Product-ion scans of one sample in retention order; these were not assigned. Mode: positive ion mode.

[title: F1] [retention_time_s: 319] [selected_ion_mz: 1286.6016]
Peak m/z	rel_int
120.0835	35
136.0793	57
169.1377	45
183.1532	37
185.0960	40
197.1339	33
211.1496	40
216.1039	31
217.1381	90
226.1590	38
231.1757	51
233.1005	88
245.1346	68
261.0945	66
292.1364	40
326.1799	29
328.1714	29
395.2366	40
421.1794	43
441.3152	71
526.2808	35
615.8787	40
616.3848	30
673.3509	46
714.3935	54
730.9689	94
731.4725	96
731.9705	38
893.4409	29
958.5203	33
1094.6934	58
1151.7151	100
1152.7163	64
1218.6086	55
1219.6086	48
1264.8007	30
$$$$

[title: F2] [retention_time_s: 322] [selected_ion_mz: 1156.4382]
Peak m/z	rel_int
70.0692	28
86.1000	34
120.0842	71
136.0790	63
167.0849	27
169.1376	50
183.1538	35
185.0954	54
197.1334	47
211.1486	34
216.1019	30
217.1375	99
226.1599	56
231.1751	50
233.0999	100
245.1341	62
261.0959	53
328.1720	28
346.1841	30
367.2411	35
395.2367	46
421.1790	28
441.3148	40
475.2280	29
479.7631	41
526.2793	30
615.8825	28
633.3531	29
673.3479	42
714.3945	49
730.9659	47
731.4683	41
958.5201	32
1094.6912	38
1151.7144	55
1152.7203	40
$$$$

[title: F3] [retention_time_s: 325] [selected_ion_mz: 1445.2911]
Peak m/z	rel_int
120.0844	26
136.0785	31
169.1354	33
185.0938	25
197.1320	28
211.1477	33
217.1378	60
226.1597	62
231.1740	47
233.0993	52
245.1325	43
261.0950	30
310.2158	21
324.2336	26
395.2348	24
441.3116	62
475.2272	23
526.2790	31
615.8816	28
672.4275	26
672.9238	23
673.3477	40
714.3932	28
730.9658	89
731.4654	87
731.9669	40
893.4344	45
898.5712	22
958.5146	24
1094.6821	44
1095.6938	33
1151.7096	100
1152.7102	61
1218.6079	41
1219.6073	22
1264.7955	23
$$$$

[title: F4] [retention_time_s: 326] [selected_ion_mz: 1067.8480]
Peak m/z	rel_int
70.0685	29
86.1002	26
120.0836	100
129.1037	27
136.0788	59
169.1378	44
173.1304	25
183.1529	37
197.1318	36
201.1260	23
211.1483	30
215.1435	30
217.1380	52
226.1219	27
226.1606	24
227.1062	23
231.1747	37
245.1345	31
292.1365	24
296.1624	30
296.2001	25
298.1839	22
326.1751	34
340.1684	37
367.2432	23
441.3129	32
453.2521	25
526.2759	30
583.3342	27
638.3619	29
673.3444	34
730.9677	26
731.4679	24
968.5366	23
1032.6239	37
1033.6403	26
$$$$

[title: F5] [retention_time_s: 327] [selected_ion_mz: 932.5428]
Peak m/z	rel_int
86.0991	34
136.0785	100
169.1369	78
183.1524	31
197.1320	58
211.1479	41
231.1739	70
258.1118	43
292.1343	41
310.2163	23
324.2344	20
339.2092	37
342.1906	23
410.2459	27
421.1783	33
441.3129	43
470.2512	26
539.3022	27
539.8074	21
541.2880	38
557.3168	23
603.3333	28
615.8828	32
616.3792	22
667.8533	48
668.3577	38
670.4052	24
688.3587	33
730.9634	31
731.4650	29
765.9128	21
783.4866	22
801.4438	51
802.4481	26
914.5280	83
915.5312	45
$$$$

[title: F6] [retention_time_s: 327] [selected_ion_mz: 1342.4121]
Peak m/z	rel_int
199.1099	11
227.1054	30
249.1334	10
296.2007	9
298.1838	8
300.1953	11
308.2018	8
326.1747	26
340.1675	12
342.1875	7
395.2691	8
409.2536	9
453.2485	9
455.2712	20
475.2295	100
476.2339	29
477.2320	7
583.3329	67
584.3389	20
603.2927	8
609.3439	8
638.3591	26
639.3611	10
682.3999	7
707.3835	13
809.4348	7
908.5001	11
933.5605	8
968.0341	12
968.5380	9
1032.6239	24
1033.6267	18
1057.5536	38
1058.5566	20
1059.5498	11
1071.6016	9
$$$$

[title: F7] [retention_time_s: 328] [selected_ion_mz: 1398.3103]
Peak m/z	rel_int
136.0809	12
169.1375	13
183.1507	11
211.1453	12
231.1744	16
332.2031	10
339.2085	13
342.1904	18
347.1739	11
410.2497	16
413.2093	16
441.3146	36
470.2520	18
541.2874	27
557.3251	11
583.3334	14
670.3974	14
671.4094	9
673.3433	11
688.3571	22
730.9655	24
731.4633	23
801.4444	26
802.4359	15
898.5681	11
914.5304	26
915.5396	10
1077.5956	11
1094.6885	14
1117.5919	9
1151.7039	34
1152.7140	22
1205.6667	10
1334.6952	11
1335.6992	10
1398.3113	100
$$$$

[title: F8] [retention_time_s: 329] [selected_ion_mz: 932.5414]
Peak m/z	rel_int
70.0677	28
86.0993	33
101.0719	30
120.0830	36
129.1043	17
136.0790	100
169.1373	77
183.1524	33
197.1318	56
211.1479	45
217.1389	19
231.1747	62
258.1108	25
292.1352	38
310.2190	24
324.2327	18
339.2113	27
342.1900	24
367.2389	26
410.2479	23
421.1794	22
441.3099	27
539.3043	19
541.2877	38
557.3179	17
615.8768	23
616.3832	20
667.8553	29
668.3579	30
688.3582	26
730.9664	27
731.4634	19
801.4461	35
802.4441	20
914.5268	58
915.5381	30
$$$$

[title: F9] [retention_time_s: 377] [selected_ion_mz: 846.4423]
Peak m/z	rel_int
119.0865	38
120.0900	4
135.0814	16
281.1383	11
415.2128	30
416.2154	9
437.1940	100
438.1966	12
$$$$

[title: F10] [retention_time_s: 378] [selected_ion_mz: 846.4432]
Peak m/z	rel_int
119.0859	24
135.0783	7
281.1387	7
415.2118	28
416.2234	4
437.1934	100
438.1958	11
$$$$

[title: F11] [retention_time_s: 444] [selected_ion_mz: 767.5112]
Peak m/z	rel_int
767.5123	100
$$$$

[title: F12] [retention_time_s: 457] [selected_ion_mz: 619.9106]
Peak m/z	rel_int
144.0807	4
245.9343	5
247.9330	5
267.9427	6
287.9582	4
311.9458	4
329.9576	4
331.9560	12
332.9439	5
333.9504	5
351.9624	9
353.9576	5
371.9720	5
391.9753	4
393.9728	21
395.9660	4
411.9839	5
413.9750	14
415.9765	10
416.9680	4
455.9873	20
456.9923	5
475.9943	30
477.9889	38
540.0068	100
541.0075	14
558.0200	33
602.0251	5
$$$$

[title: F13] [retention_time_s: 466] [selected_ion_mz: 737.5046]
Peak m/z	rel_int
365.1083	3
737.5013	100
$$$$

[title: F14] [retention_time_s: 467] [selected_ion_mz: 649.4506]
Peak m/z	rel_int
135.0032	3
649.4503	100
$$$$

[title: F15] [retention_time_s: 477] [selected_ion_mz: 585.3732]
Peak m/z	rel_int
585.3723	100
585.8729	87
$$$$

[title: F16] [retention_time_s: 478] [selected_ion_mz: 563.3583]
Peak m/z	rel_int
133.0861	3
177.1137	3
282.2839	4
560.8457	3
563.3591	100
$$$$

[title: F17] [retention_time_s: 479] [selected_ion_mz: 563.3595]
Peak m/z	rel_int
133.0844	7
282.2780	6
310.3106	10
563.3593	100
$$$$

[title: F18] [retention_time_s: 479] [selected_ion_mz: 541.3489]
Peak m/z	rel_int
541.3468	100
541.8482	75
$$$$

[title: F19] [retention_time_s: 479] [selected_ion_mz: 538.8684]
Peak m/z	rel_int
89.0598	100
133.0854	94
$$$$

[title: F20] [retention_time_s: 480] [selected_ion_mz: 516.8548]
Peak m/z	rel_int
133.0902	100
177.1132	79
$$$$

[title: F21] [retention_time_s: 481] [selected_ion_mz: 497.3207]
Peak m/z	rel_int
144.0748	5
494.3062	5
497.3189	100
$$$$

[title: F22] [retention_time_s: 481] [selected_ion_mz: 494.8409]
Peak m/z	rel_int
133.0836	100
$$$$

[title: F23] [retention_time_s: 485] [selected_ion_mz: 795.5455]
Peak m/z	rel_int
795.5439	100
$$$$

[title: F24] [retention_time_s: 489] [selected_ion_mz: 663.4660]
Peak m/z	rel_int
135.0009	2
663.4653	100
$$$$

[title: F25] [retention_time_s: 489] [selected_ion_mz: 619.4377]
Peak m/z	rel_int
125.9917	3
287.9454	2
289.9388	3
291.9375	3
331.9554	6
351.9626	4
353.9550	2
371.9662	2
393.9738	7
411.9797	2
413.9829	4
415.9730	5
455.9828	8
475.9940	8
477.9884	17
540.0079	45
541.0093	3
558.0145	16
619.4401	100
$$$$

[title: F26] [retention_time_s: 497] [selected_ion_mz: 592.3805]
Peak m/z	rel_int
184.0731	36
365.1079	5
592.3796	100
$$$$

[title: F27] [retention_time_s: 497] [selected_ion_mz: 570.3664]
Peak m/z	rel_int
570.3668	100
$$$$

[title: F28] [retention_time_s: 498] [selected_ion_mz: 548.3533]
Peak m/z	rel_int
144.0792	5
333.1895	3
548.3535	100
$$$$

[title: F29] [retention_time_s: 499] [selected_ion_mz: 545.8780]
Peak m/z	rel_int
365.1067	100
$$$$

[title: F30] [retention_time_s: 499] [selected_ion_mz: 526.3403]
Peak m/z	rel_int
89.0624	4
133.0857	4
526.3395	100
$$$$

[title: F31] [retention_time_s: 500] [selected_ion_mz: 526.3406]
Peak m/z	rel_int
89.0605	3
144.0712	4
526.3415	100
$$$$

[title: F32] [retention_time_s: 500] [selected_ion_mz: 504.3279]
Peak m/z	rel_int
133.0831	6
504.3278	100
$$$$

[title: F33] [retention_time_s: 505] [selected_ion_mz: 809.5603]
Peak m/z	rel_int
809.5586	100
$$$$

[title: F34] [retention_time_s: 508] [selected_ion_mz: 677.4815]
Peak m/z	rel_int
677.4802	100
$$$$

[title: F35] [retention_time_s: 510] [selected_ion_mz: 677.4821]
Peak m/z	rel_int
184.0757	5
677.4813	100
$$$$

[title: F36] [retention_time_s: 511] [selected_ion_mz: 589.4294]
Peak m/z	rel_int
587.5498	14
589.4285	100
$$$$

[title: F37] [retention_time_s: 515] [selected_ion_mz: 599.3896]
Peak m/z	rel_int
133.0893	6
144.0796	5
333.1932	4
365.1069	5
599.3878	100
$$$$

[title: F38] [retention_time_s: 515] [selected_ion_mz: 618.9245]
Peak m/z	rel_int
289.9382	7
290.9299	9
331.9543	8
353.9588	12
393.9706	13
413.9810	20
415.9732	17
455.9851	21
475.9941	28
477.9944	40
540.0071	100
541.0123	13
558.0155	33
$$$$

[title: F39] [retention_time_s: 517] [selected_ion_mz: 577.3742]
Peak m/z	rel_int
577.3748	100
$$$$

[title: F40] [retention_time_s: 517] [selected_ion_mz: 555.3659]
Peak m/z	rel_int
133.0874	3
135.0047	3
555.3621	100
$$$$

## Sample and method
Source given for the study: food metagenome
MS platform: maXis
Preparation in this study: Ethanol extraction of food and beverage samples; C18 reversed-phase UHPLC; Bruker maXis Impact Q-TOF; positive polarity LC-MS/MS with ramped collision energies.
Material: food and beverage
Method: C18 RP-UHPLC, Bruker maXis Impact Q-TOF, positive mode LC-MS/MS
Extract: ethanol
Study: Global Foodomics dataset 3500
MassIVE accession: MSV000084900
